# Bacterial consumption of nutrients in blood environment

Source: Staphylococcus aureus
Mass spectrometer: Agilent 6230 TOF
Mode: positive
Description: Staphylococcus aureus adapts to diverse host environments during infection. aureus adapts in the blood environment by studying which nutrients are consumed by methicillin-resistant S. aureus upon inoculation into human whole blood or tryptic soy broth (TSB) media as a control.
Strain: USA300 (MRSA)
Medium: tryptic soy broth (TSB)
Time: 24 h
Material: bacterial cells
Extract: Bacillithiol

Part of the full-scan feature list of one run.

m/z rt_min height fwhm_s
244.085 2.78 2.2e5 10
285.112 2.78 1.4e5 10
204.091 2.78 1.4e5 11
745.502 2.78 9.8e4 59
302.127 2.78 9.0e4 10
245.117 2.92 6.0e4 9
394.177 2.97 1.7e5 10
284.106 2.97 7.2e4 10
311.140 3.03 6.9e5 10
123.056 3.05 2.2e6 8
164.085 3.05 3.5e5 8
124.081 3.05 2.5e5 4
289.157 3.05 2.3e5 9
305.136 3.05 2.2e5 7
181.102 3.05 2.0e5 8
599.281 3.05 8.5e4 7
349.185 3.08 6.1e4 14
349.146 3.42 6.6e4 44
384.159 3.63 7.5e4 236
259.110 3.67 1.1e5 11
847.552 3.68 5.6e4 13
399.314 3.68 5.4e4 235
383.154 3.72 3.3e5 235
184.074 3.90 5.3e4 6
246.093 3.97 1.7e5 122
568.463 3.97 9.7e4 12
554.448 3.97 6.7e4 12
263.108 4.05 1.1e5 122
540.432 4.08 1.7e5 11
151.088 4.25 9.7e4 9
205.084 4.33 1.3e6 13
204.093 4.38 1.0e5 9
282.126 4.40 1.3e5 11
298.104 4.42 2.5e5 10
475.333 4.43 8.0e5 9
468.448 4.48 5.2e5 15
256.173 4.53 1.2e5 124
516.250 4.55 8.2e4 71
440.417 4.60 8.5e5 14
106.045 4.60 2.0e5 117
400.385 4.65 8.1e4 15
82.034 4.65 7.8e4 116
393.253 4.67 6.0e4 7
139.075 4.70 1.7e6 119
146.071 4.70 4.1e5 120
132.138 4.73 5.8e4 206
65.019 4.75 5.7e4 117
372.354 4.77 7.2e4 14
163.087 4.78 8.3e5 119
342.271 4.80 6.6e4 15
122.058 4.83 4.9e6 118
105.042 4.83 3.7e6 117
81.031 4.83 1.9e6 119
197.119 4.83 1.1e5 117
328.292 4.83 9.3e4 44
179.086 4.95 5.8e4 7
64.016 4.97 2.2e6 118
180.103 5.00 5.6e5 119
102.127 5.00 2.4e5 122
90.976 5.05 6.8e4 65
75.098 5.07 7.2e4 198
186.225 5.08 1.3e5 12
268.110 5.10 2.0e5 9
274.280 5.13 9.4e4 14
174.042 5.15 1.6e5 9
152.063 5.15 1.2e5 8
215.070 5.15 6.8e4 9
262.186 5.17 5.9e4 11
228.274 5.18 1.5e5 12
205.097 5.25 1.2e5 6
452.232 5.28 1.6e5 9
489.216 5.28 5.6e4 236
166.090 5.32 1.6e6 7
353.230 5.32 4.8e5 10
224.133 5.32 2.4e5 7
120.083 5.32 7.8e4 5
367.246 5.33 2.0e6 11
207.118 5.33 4.7e5 7
430.252 5.35 2.7e6 7
474.277 5.35 9.1e4 9
309.056 5.35 5.7e4 9
265.092 5.37 9.3e5 6
287.074 5.37 1.9e5 6
573.133 5.37 7.0e4 5
551.151 5.37 6.9e4 5
256.052 5.37 5.9e4 10
374.225 5.38 1.2e5 6
256.181 5.38 1.1e5 8
130.160 5.40 2.9e6 8
182.085 5.40 3.8e5 6
171.189 5.40 1.3e5 8
312.237 5.40 1.0e5 10
188.205 5.40 6.2e4 9
228.238 5.42 6.1e5 6
416.236 5.42 7.2e4 6
223.113 5.45 2.4e5 7
187.148 5.45 8.6e4 6
250.233 5.45 6.9e4 6
132.103 5.47 8.7e6 6
173.132 5.47 5.5e6 6
190.148 5.47 1.7e6 6
86.096 5.47 7.7e5 7
314.180 5.47 2.6e5 9
252.116 5.47 1.7e5 6
333.035 5.47 8.4e4 8
192.160 5.47 7.2e4 7
178.012 5.47 6.6e4 10
355.017 5.47 5.7e4 8
510.036 5.47 5.5e4 7
272.192 5.48 5.5e5 6
146.982 5.48 5.6e4 5
134.046 5.50 1.8e6 7
150.061 5.50 6.5e5 6
175.075 5.50 4.6e5 7
192.091 5.50 3.4e5 8
222.118 5.50 1.4e5 7
202.128 5.50 1.3e5 6
144.984 5.50 1.2e5 5
88.039 5.50 7.5e4 6
74.024 5.50 6.7e4 7
415.050 5.52 8.0e4 13
243.140 5.53 5.4e4 7
146.118 5.57 1.2e5 7
358.265 5.57 9.0e4 7
331.231 5.57 6.6e4 7
191.089 5.58 5.0e5 7
330.234 5.58 2.1e5 7
238.114 5.58 6.5e4 6
229.126 5.58 6.1e4 6
298.208 5.60 6.1e4 5
460.261 5.62 2.6e5 6
306.119 5.62 1.8e5 4
282.127 5.62 9.6e4 5
148.062 5.63 8.1e6 10
206.107 5.63 4.1e5 10
317.103 5.63 2.9e5 9
188.132 5.63 2.7e5 12
130.051 5.63 2.4e5 10
84.044 5.63 1.9e5 10
295.120 5.63 1.9e5 6
102.055 5.63 1.7e5 10
170.045 5.63 1.4e5 9
386.167 5.63 8.9e4 9
330.139 5.63 6.8e4 9
159.116 5.65 1.3e6 16
361.066 5.65 1.0e5 14
552.082 5.65 7.4e4 14
258.115 5.66 8.5e4 7
383.049 5.66 6.8e4 15
229.160 5.70 5.5e4 9
102.100 5.71 1.1e5 7
192.028 5.71 6.6e4 16
353.128 5.71 5.3e4 29
189.093 5.73 1.1e6 13
300.164 5.76 9.3e4 12
118.086 5.80 3.3e6 11
176.132 5.80 5.5e5 11
72.081 5.80 4.1e5 11
119.095 5.80 2.0e5 9
160.111 5.83 3.3e6 11
139.074 5.85 1.1e6 16
246.093 5.85 7.7e4 12
82.034 5.85 5.4e4 17
180.103 5.86 3.8e5 19
205.065 5.86 7.7e4 12
197.119 5.86 7.4e4 14
316.220 5.88 1.6e6 11
178.076 5.88 4.6e5 11
175.076 5.88 1.3e5 16
171.153 5.90 7.9e5 9
211.074 5.90 7.4e4 8
179.088 5.90 6.0e4 8
338.216 5.91 8.5e4 8
156.141 5.93 1.3e6 8
360.245 5.93 1.3e5 7
197.168 5.93 1.0e5 8
58.066 5.95 7.5e5 7
167.083 5.95 1.5e5 5
254.132 5.95 6.6e4 5
248.228 5.96 8.9e5 7
146.099 5.96 3.9e5 12
118.064 5.98 3.1e5 4
286.148 6.00 5.1e5 8
147.113 6.00 1.6e5 8
153.066 6.00 1.3e5 9
104.071 6.01 1.2e7 10
145.099 6.01 3.5e6 12
162.115 6.01 2.3e6 10
60.056 6.01 4.0e5 8
113.071 6.01 2.6e5 11
174.117 6.01 1.1e5 7
164.128 6.01 7.9e4 12
131.085 6.03 7.2e5 9
136.063 6.03 4.5e5 6
190.135 6.03 2.1e5 6
148.103 6.03 1.2e5 11
175.112 6.03 6.3e4 8
208.181 6.03 5.4e4 6
130.098 6.05 2.8e6 8
260.179 6.05 1.5e5 5
